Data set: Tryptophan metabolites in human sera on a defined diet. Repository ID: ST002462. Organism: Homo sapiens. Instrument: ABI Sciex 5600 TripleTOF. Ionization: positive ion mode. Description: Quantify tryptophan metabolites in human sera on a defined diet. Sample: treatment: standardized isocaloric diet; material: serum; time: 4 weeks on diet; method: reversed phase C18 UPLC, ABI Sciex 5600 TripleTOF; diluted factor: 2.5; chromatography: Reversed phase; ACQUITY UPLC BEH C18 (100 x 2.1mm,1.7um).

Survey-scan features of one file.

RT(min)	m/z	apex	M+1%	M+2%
10.81	239.189	6.6e3	-	-
10.81	189.131	3.2e3	-	-
10.81	313.175	3.1e3	15	-
10.81	320.278	2.9e3	-	-
10.81	97.108	1.8e3	-	-
10.81	319.184	1.0e3	-	-
10.81	153.105	7.3e2	-	-
10.81	331.141	7.0e2	-	-
10.85	353.233	1.1e3	-	-
10.89	181.104	2.7e4	-	-
10.89	223.119	2.6e4	-	-
10.89	263.117	1.3e4	-	-
10.89	341.231	1.1e3	-	-
10.89	342.229	8.2e2	-	-
10.89	316.171	7.5e2	-	-
10.93	236.188	1.1e3	-	-
10.93	369.231	1.1e3	-	-
10.93	335.162	6.8e2	-	-
10.96	407.334	4.0e3	32	-
10.96	246.178	3.9e3	17	-
10.96	367.337	2.8e3	27	-
11.04	257.202	2.4e4	17	-
11.04	297.199	2.3e4	17	-
11.04	455.278	1.5e3	-	-
11.04	373.315	1.0e3	-	-
11.08	324.214	6.3e3	-	-
11.08	158.977	1.3e3	10	-
11.08	172.149	1.1e3	-	-
11.08	355.302	9.8e2	-	-
11.08	401.264	9.6e2	-	-
11.08	250.204	7.6e2	-	-
11.08	130.978	7.5e2	-	-
11.16	283.182	1.8e3	-	-
11.16	262.205	9.3e2	-	-
11.16	243.183	9.0e2	-	-
11.19	342.302	1.6e3	-	-
11.27	381.278	3.9e3	-	-
11.31	96.968	1.6e3	-	-
11.31	186.077	9.3e2	-	-
11.31	122.106	8.4e2	-	-
